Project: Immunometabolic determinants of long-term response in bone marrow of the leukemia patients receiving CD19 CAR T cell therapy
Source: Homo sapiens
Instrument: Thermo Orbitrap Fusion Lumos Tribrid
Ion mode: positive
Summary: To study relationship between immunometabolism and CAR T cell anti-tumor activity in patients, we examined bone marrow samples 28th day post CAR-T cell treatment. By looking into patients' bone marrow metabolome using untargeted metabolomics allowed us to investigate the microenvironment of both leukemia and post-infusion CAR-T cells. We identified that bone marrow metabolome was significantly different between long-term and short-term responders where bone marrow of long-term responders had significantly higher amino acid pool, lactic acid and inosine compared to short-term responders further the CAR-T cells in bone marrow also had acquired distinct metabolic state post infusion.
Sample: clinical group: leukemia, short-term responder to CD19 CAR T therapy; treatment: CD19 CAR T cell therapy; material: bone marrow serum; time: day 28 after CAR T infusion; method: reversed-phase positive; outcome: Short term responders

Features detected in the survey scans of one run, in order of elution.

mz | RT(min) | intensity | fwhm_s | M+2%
178.2901 | 13.25 | 3.1e6 | 6 | -
154.9669 | 13.25 | 1.8e6 | 25 | -
167.9985 | 13.26 | 1.6e6 | 23 | -
149.9880 | 13.26 | 1.3e6 | 22 | -
126.9719 | 13.27 | 3.9e6 | 17 | -
540.3046 | 13.27 | 2.2e6 | 6 | -
1017.6873 | 13.28 | 2.5e6 | 5 | -
132.0035 | 13.29 | 2.2e6 | 19 | -
150.0142 | 13.31 | 1.1e6 | 16 | -
537.8077 | 13.31 | 1.1e6 | 5 | -
544.3378 | 13.32 | 2.8e6 | 9 | -
280.6548 | 13.32 | 2.3e6 | 13 | -
290.1410 | 13.33 | 2.0e6 | 10 | -
596.2634 | 13.33 | 1.2e6 | 10 | -
537.3083 | 13.33 | 9.5e5 | 7 | -
147.0309 | 13.34 | 2.5e6 | 15 | -
275.6331 | 13.34 | 1.1e6 | 11 | -
173.0302 | 13.34 | 1.1e6 | 14 | -
523.2991 | 13.34 | 9.8e5 | 7 | -
296.1467 | 13.35 | 4.9e6 | 13 | -
289.6417 | 13.35 | 2.3e6 | 11 | -
595.2571 | 13.36 | 1.3e6 | 11 | -
290.6403 | 13.38 | 1.2e6 | 8 | -
536.3070 | 13.38 | 1.1e6 | 7 | -
295.6428 | 13.38 | 1.1e6 | 12 | -
288.6412 | 13.41 | 6.4e6 | 13 | -
296.6482 | 13.41 | 1.7e6 | 11 | -
621.2725 | 13.41 | 9.1e5 | 10 | -
288.1373 | 13.42 | 1.7e6 | 10 | -
145.0352 | 13.43 | 3.3e6 | 33 | -
115.9640 | 13.46 | 2.6e6 | 21 | -
152.9949 | 13.47 | 1.1e6 | 19 | -
111.9844 | 13.47 | 2.8e6 | 9 | -
130.9664 | 13.47 | 2.5e6 | 6 | -
111.9683 | 13.48 | 2.3e6 | 9 | -
114.9641 | 13.48 | 1.0e6 | 23 | -
139.9633 | 13.48 | 9.6e5 | 18 | -
172.9771 | 13.49 | 4.3e6 | 40 | -
159.9691 | 13.49 | 1.5e6 | 20 | -
287.8890 | 13.49 | 1.5e6 | 12 | -
147.9705 | 13.49 | 1.4e6 | 14 | -
111.5219 | 13.49 | 8.6e5 | 8 | -
184.9610 | 13.49 | 8.2e5 | 54 | -
138.9953 | 13.50 | 1.8e6 | 19 | -
110.5217 | 13.50 | 1.0e6 | 12 | -
299.9129 | 13.51 | 1.1e6 | 14 | -
304.8918 | 13.51 | 1.1e6 | 16 | -
131.9742 | 13.52 | 1.4e6 | 27 | -
111.9684 | 13.53 | 2.1e6 | 14 | -
276.8967 | 13.53 | 1.2e6 | 15 | -
112.0183 | 13.56 | 2.8e6 | 3 | -
149.9561 | 13.57 | 1.0e6 | 26 | -
111.9844 | 13.58 | 2.9e6 | 10 | -
114.9714 | 13.58 | 1.1e6 | 13 | -
130.0079 | 13.62 | 1.1e6 | 26 | -
102.0338 | 13.62 | 8.2e5 | 3 | -
114.9714 | 13.63 | 1.1e6 | 3 | -
158.0029 | 13.65 | 2.8e6 | 96 | -
125.9862 | 13.68 | 1.5e6 | 6 | -
102.0338 | 13.69 | 7.8e5 | 15 | -
259.8945 | 13.70 | 8.3e5 | 21 | -
126.9719 | 13.72 | 2.1e6 | 3 | -
114.9714 | 13.73 | 1.3e6 | 5 | -
162.9981 | 13.77 | 3.7e6 | 12 | -
100.5102 | 13.77 | 1.9e6 | 7 | -
143.0396 | 13.77 | 1.4e6 | 34 | -
114.9714 | 13.77 | 1.2e6 | 4 | -
172.9564 | 13.78 | 1.9e6 | 5 | -
282.9105 | 13.82 | 6.2e6 | 21 | 15
241.8839 | 13.82 | 4.8e6 | 20 | -
253.9078 | 13.82 | 1.2e6 | 14 | -
266.9381 | 13.82 | 9.9e5 | 15 | -
353.8330 | 13.83 | 2.3e6 | 6 | -
225.9117 | 13.83 | 8.4e5 | 14 | -
354.8407 | 13.83 | 8.0e5 | 13 | 47
148.9770 | 13.83 | 7.9e5 | 25 | -
286.8817 | 13.84 | 1.5e6 | 13 | -
130.0079 | 13.84 | 9.7e5 | 3 | -
256.8917 | 13.84 | 9.7e5 | 11 | -
126.9719 | 13.86 | 1.7e6 | 13 | -
148.9770 | 13.89 | 8.3e5 | 3 | -
199.9879 | 13.90 | 3.0e6 | 54 | -
145.0352 | 13.90 | 2.0e6 | 13 | -
114.9714 | 13.90 | 1.6e6 | 10 | -
137.9873 | 13.91 | 6.1e6 | 91 | -
111.9844 | 13.91 | 2.7e6 | 38 | -
130.0079 | 13.91 | 1.1e6 | 5 | -
111.9683 | 13.91 | 9.2e5 | 3 | -
143.0396 | 13.92 | 1.4e6 | 11 | -
171.9930 | 13.96 | 3.4e6 | 59 | -
130.9664 | 13.97 | 4.9e6 | 71 | -
176.9720 | 13.97 | 2.0e6 | 68 | -
200.9721 | 13.97 | 1.3e6 | 92 | -
148.9770 | 13.97 | 1.0e6 | 5 | -
130.0079 | 13.97 | 1.0e6 | 3 | -
159.9617 | 13.97 | 9.1e5 | 55 | -
156.9661 | 13.98 | 2.6e6 | 42 | -
236.9388 | 13.98 | 2.0e6 | 90 | -
164.9940 | 13.98 | 1.5e6 | 70 | -
138.9860 | 13.98 | 8.8e5 | 9 | -
303.8840 | 13.99 | 1.7e6 | 55 | -
111.9683 | 14.00 | 9.1e5 | 14 | -
112.0179 | 14.00 | 7.6e5 | 18 | -
114.9714 | 14.01 | 1.5e6 | 10 | -
140.9820 | 14.01 | 8.3e5 | 7 | -
125.9862 | 14.02 | 1.5e6 | 3 | -
130.0079 | 14.02 | 1.1e6 | 3 | -
148.9770 | 14.02 | 1.1e6 | 12 | -
140.9820 | 14.06 | 8.6e5 | 3 | -
110.0200 | 14.06 | 8.2e5 | 2 | -
125.9862 | 14.08 | 1.8e6 | 4 | -
145.0352 | 14.09 | 1.6e6 | 7 | -
140.9820 | 14.09 | 9.2e5 | 3 | -
110.0200 | 14.09 | 7.7e5 | 6 | -
115.9640 | 14.10 | 1.0e6 | 3 | -
143.0395 | 14.13 | 1.1e6 | 2 | -
162.9981 | 14.18 | 6.5e6 | 66 | -
115.9640 | 14.18 | 9.9e5 | 3 | -
156.9661 | 14.19 | 2.1e6 | 38 | -
114.9714 | 14.19 | 1.4e6 | 7 | -
111.0202 | 14.19 | 1.2e6 | 13 | -
188.9978 | 14.19 | 7.9e5 | 66 | -
138.9860 | 14.22 | 1.4e6 | 16 | -
130.0079 | 14.22 | 1.0e6 | 3 | -
149.9665 | 14.22 | 1.2e6 | 64 | -
126.9719 | 14.26 | 9.6e5 | 2 | -
145.0352 | 14.27 | 1.3e6 | 23 | -
130.0079 | 14.27 | 1.1e6 | 6 | -
125.9862 | 14.30 | 1.5e6 | 13 | -
114.9714 | 14.30 | 1.3e6 | 9 | -
143.0395 | 14.31 | 1.2e6 | 9 | -
138.9860 | 14.32 | 1.6e6 | 5 | -
115.9640 | 14.32 | 9.9e5 | 22 | -
125.9862 | 14.37 | 1.5e6 | 4 | -
140.9820 | 14.37 | 1.4e6 | 15 | -
138.9860 | 14.38 | 1.7e6 | 5 | -
148.9770 | 14.40 | 7.9e5 | 24 | -
138.9860 | 14.43 | 1.9e6 | 7 | -
111.0202 | 14.43 | 7.7e5 | 18 | -
153.9979 | 14.43 | 1.5e6 | 70 | -
114.9714 | 14.43 | 1.2e6 | 29 | -
130.0079 | 14.43 | 1.1e6 | 7 | -
125.9862 | 14.48 | 1.5e6 | 6 | -
169.9773 | 14.52 | 2.9e6 | 23 | -
126.0913 | 14.52 | 7.8e5 | 16 | -
138.9860 | 14.56 | 2.0e6 | 4 | -
125.9862 | 14.56 | 1.8e6 | 9 | -
130.0079 | 14.59 | 1.1e6 | 6 | -
126.0913 | 14.63 | 8.0e5 | 3 | -
138.9860 | 14.65 | 2.2e6 | 4 | -
140.9820 | 14.65 | 2.1e6 | 21 | -
130.0079 | 14.65 | 1.2e6 | 4 | -
145.0352 | 14.65 | 9.8e5 | 17 | -
115.9640 | 14.65 | 7.8e5 | 6 | -
130.0079 | 14.68 | 1.0e6 | 3 | -
139.9873 | 14.68 | 9.7e5 | 2 | -
126.0913 | 14.68 | 8.0e5 | 5 | -
138.9860 | 14.70 | 2.3e6 | 3 | -
126.1364 | 14.72 | 7.6e5 | 15 | -
126.0913 | 14.74 | 8.2e5 | 6 | -
138.9860 | 14.75 | 2.3e6 | 8 | -
140.9820 | 14.75 | 1.9e6 | 6 | -
154.9902 | 14.75 | 1.7e6 | 10 | -
139.9873 | 14.75 | 1.1e6 | 13 | -
130.0079 | 14.75 | 1.0e6 | 6 | -
116.9661 | 14.79 | 8.8e5 | 21 | -
195.1227 | 14.84 | 1.4e6 | 70 | -
130.0079 | 14.86 | 1.1e6 | 5 | -
113.9637 | 14.87 | 6.7e6 | 5 | -
128.9507 | 14.87 | 3.6e6 | 4 | -
141.9784 | 14.87 | 2.7e6 | 39 | -
125.9862 | 14.87 | 1.6e6 | 11 | -
217.9596 | 14.87 | 1.1e6 | 35 | -
167.9771 | 14.88 | 4.1e6 | 62 | 6
138.9861 | 14.88 | 2.3e6 | 3 | 89
116.9661 | 14.88 | 9.9e5 | 6 | -
126.1364 | 14.91 | 8.3e5 | 7 | -
126.0913 | 14.92 | 8.2e5 | 6 | -
